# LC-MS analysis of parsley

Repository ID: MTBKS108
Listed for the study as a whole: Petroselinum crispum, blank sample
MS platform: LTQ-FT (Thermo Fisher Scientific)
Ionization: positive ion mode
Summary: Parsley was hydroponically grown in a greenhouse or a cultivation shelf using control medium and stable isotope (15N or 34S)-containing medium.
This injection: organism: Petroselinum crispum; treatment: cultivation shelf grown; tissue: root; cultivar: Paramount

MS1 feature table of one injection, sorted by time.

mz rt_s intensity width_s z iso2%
630.4019 5231 5.3e4 11 - -
452.3310 5231 4.3e4 22 - -
563.8355 5232 1.3e5 29 - -
921.4682 5232 1.3e5 7 - -
520.3785 5232 1.2e5 19 3 -
394.9268 5232 1.1e5 13 - -
599.3726 5232 1.1e5 23 1 -
809.5624 5232 1.0e5 24 1 -
816.5434 5232 9.6e4 23 - -
564.7209 5232 9.0e4 27 - -
840.1429 5232 8.5e4 29 - -
699.5138 5232 7.5e4 19 1 -
764.5328 5232 7.5e4 17 - -
1252.8728 5232 7.0e4 17 - -
768.4813 5232 7.0e4 20 1 -
694.4980 5232 6.8e4 25 - -
425.3074 5232 6.7e4 13 - -
387.2318 5232 6.6e4 26 - -
571.3929 5232 6.5e4 19 - -
670.7095 5232 6.2e4 20 - -
450.7885 5232 5.9e4 27 - -
1011.6540 5232 5.8e4 11 - -
520.9675 5232 5.8e4 24 - -
460.7481 5232 5.7e4 14 - -
655.4784 5232 5.4e4 11 - -
327.5259 5232 5.2e4 30 - -
495.2531 5232 4.5e4 14 - -
502.6411 5234 1.3e5 11 - -
785.5288 5234 1.2e5 19 - -
225.1638 5234 1.0e5 26 - -
1343.8787 5234 1.0e5 24 - -
797.6275 5234 8.8e4 16 1 -
1101.7348 5234 8.3e4 19 1 -
425.3144 5234 8.2e4 8 - -
517.3446 5234 8.2e4 11 - -
520.3391 5234 8.0e4 26 - -
713.4357 5234 7.2e4 24 - -
1264.8933 5234 6.6e4 17 - -
615.4025 5234 6.5e4 19 - -
749.4232 5234 6.2e4 26 - -
430.3182 5234 6.1e4 6 - -
368.6042 5234 6.1e4 11 - -
488.3514 5234 5.8e4 16 - -
841.5199 5234 5.7e4 20 1 -
369.2211 5234 5.5e4 27 - -
746.4953 5234 5.3e4 27 - -
560.1762 5234 5.0e4 26 - -
584.3887 5234 4.9e4 17 - -
797.5292 5234 4.6e4 17 - -
501.0141 5234 4.3e4 11 - -
771.5459 5235 9.5e4 11 - -
1455.0167 5235 9.2e4 19 1 -
622.4045 5235 9.0e4 22 - -
692.4905 5235 6.3e4 27 - -
327.2712 5235 5.6e4 16 - -
448.5391 5235 5.5e4 21 - -
714.5163 5235 5.2e4 21 - -
673.4893 5237 1.1e5 26 - -
896.6422 5237 1.0e5 21 - -
552.8963 5237 9.2e4 8 - -
486.3345 5237 5.8e4 24 - -
399.2513 5237 5.6e4 23 - -
619.4051 5237 5.3e4 26 - -
833.5508 5238 8.1e4 26 - -
266.1903 5238 6.6e4 14 - -
368.5948 5238 6.2e4 10 - -
611.3887 5238 5.0e4 29 - -
374.2325 5239 1.1e5 21 - -
1039.7958 5239 7.6e4 27 1 -
259.1690 5239 5.1e4 7 - -
681.5030 5239 4.5e4 33 - -
559.8849 5239 4.4e4 8 - -
856.6650 5242 8.4e4 19 1 -
789.7929 5242 7.9e4 7 - -
394.9021 5242 7.6e4 8 - -
863.5472 5242 7.4e4 16 1 -
425.2779 5242 5.6e4 8 - -
368.5866 5242 5.1e4 10 - -
368.5773 5242 4.6e4 12 - -
528.3747 5244 4.6e4 6 - -
917.5574 5244 3.9e4 6 - -
259.1691 5245 6.0e4 10 - -
319.1901 5245 3.5e4 8 - -
614.3239 5247 1.0e5 7 - -
691.1119 5247 8.9e4 5 - -
552.9041 5247 6.0e4 7 - -
851.4191 5247 4.1e4 17 1 -
410.2534 5248 5.8e4 16 1 -
473.2145 5250 6.8e4 24 1 -
468.2590 5252 6.6e4 23 1 -
696.3014 5252 5.0e4 13 1 -
327.2712 5254 4.9e4 12 - -
271.0964 5254 4.0e4 9 1 -
918.4848 5254 3.3e4 20 1 -
552.8875 5255 5.9e4 15 - -
923.4408 5257 4.6e4 19 - -
489.1884 5257 4.2e4 19 1 -
327.2712 5264 4.5e4 16 - -
614.3290 5269 3.8e4 20 - -
998.4536 5275 4.6e4 20 1 -
614.3337 5275 4.6e4 10 - -
552.9009 5275 3.7e4 20 - -
437.2361 5279 5.6e4 26 1 -
691.1294 5279 3.6e4 18 - -
647.2796 5279 3.2e4 20 2 -
441.1882 5281 8.2e4 30 1 -
643.3628 5281 5.0e4 24 1 -
473.2532 5284 8.2e4 22 1 -
614.3417 5284 4.1e4 12 - -
801.3845 5284 3.5e4 16 1 -
552.9085 5284 3.5e4 14 - -
457.1622 5287 7.4e4 34 1 8
859.3881 5287 5.5e4 26 - -
875.3615 5287 4.8e4 28 1 11
614.3239 5287 4.1e4 18 - -
552.8906 5287 3.3e4 33 - -
614.3069 5294 3.7e4 10 - -
552.8783 5294 3.3e4 10 - -
691.0885 5294 3.2e4 14 - -
614.3312 5312 3.4e4 12 - -
614.3183 5316 3.6e4 12 - -
552.8573 5326 3.1e4 17 - -
473.2531 5329 1.3e5 21 1 5
614.2957 5333 4.1e4 19 - -
691.0801 5333 3.6e4 15 - -
552.8674 5333 3.5e4 15 - -
327.2712 5335 5.0e4 94 - -
277.1433 5335 3.7e4 17 1 -
619.4104 5343 3.4e4 19 1 11
506.3242 5353 4.3e4 27 1 -
614.3206 5355 3.9e4 15 - -
552.8819 5360 3.0e4 6 - -
808.6254 5364 7.2e4 53 - -
344.2219 5364 5.1e4 20 - -
614.3034 5364 4.5e4 16 - -
552.8745 5364 4.1e4 12 - -
691.0918 5364 3.9e4 18 - -
809.6284 5370 3.8e4 47 1 -
691.1013 5375 3.9e4 18 - -
498.3467 5377 5.4e4 34 1 -
614.3171 5377 4.5e4 14 - -
552.8873 5377 4.0e4 14 - -
691.0761 5379 3.1e4 12 - -
327.2713 5386 4.7e4 26 - -
552.8785 5386 3.1e4 12 - -
614.3087 5388 3.9e4 28 - -
614.2772 5392 3.1e4 10 - -
552.8584 5398 3.4e4 15 - -
401.1959 5402 2.9e4 20 1 -
614.3248 5406 4.0e4 18 - -
552.8953 5406 3.4e4 20 - -
808.4204 5412 9.2e4 18 1 9
614.3003 5418 3.8e4 12 - -
691.0854 5418 3.1e4 10 - -
552.8717 5420 3.3e4 16 - -
552.8801 5425 3.9e4 13 - -
522.3440 5427 2.9e4 35 1 -
302.2113 5429 4.3e4 25 1 -
193.0850 5431 3.1e4 10 - -
834.6398 5433 6.6e4 27 1 15
614.3225 5433 5.7e4 20 - -
691.1080 5433 5.0e4 22 - -
552.8883 5433 4.9e4 32 - -
502.6273 5433 3.3e4 32 - -
193.0858 5435 5.4e4 22 1 -
193.0853 5435 3.2e4 32 1 -
473.2531 5437 5.7e4 36 1 -
552.8955 5437 4.6e4 20 - -
614.3326 5441 5.1e4 18 - -
614.3109 5445 4.2e4 48 - -
838.4304 5449 1.0e5 17 1 11
552.8786 5461 3.8e4 18 - -
282.2790 5465 3.1e4 27 - -
691.0926 5468 3.5e4 20 - -
614.3153 5472 3.5e4 14 - -
617.4312 5474 9.1e4 19 1 10
824.4154 5478 3.5e4 17 1 -
327.2713 5484 5.9e4 120 - -
614.3025 5493 3.4e4 12 - -
619.4105 5495 5.0e4 23 1 9
614.3424 5505 3.1e4 6 - -
503.3553 5518 3.6e4 42 - -
552.8925 5518 3.2e4 68 - -
552.8997 5520 2.9e4 8 - -
327.2713 5528 5.5e4 21 - -
614.3147 5530 3.5e4 15 - -
552.8852 5530 3.1e4 15 - -
614.3280 5543 3.7e4 21 - -
691.1156 5543 3.2e4 19 - -
691.0909 5553 3.4e4 29 - -
674.5175 5561 4.4e4 21 1 12
552.9028 5563 3.1e4 13 - -
614.3054 5569 4.1e4 36 - -
474.3789 5569 4.0e4 29 - -
552.8766 5569 3.6e4 36 - -
552.9027 5578 3.3e4 19 - -
619.4106 5584 5.9e4 23 1 10
614.3165 5588 4.2e4 22 - -
552.8862 5588 3.6e4 22 - -
691.1023 5588 3.5e4 26 - -
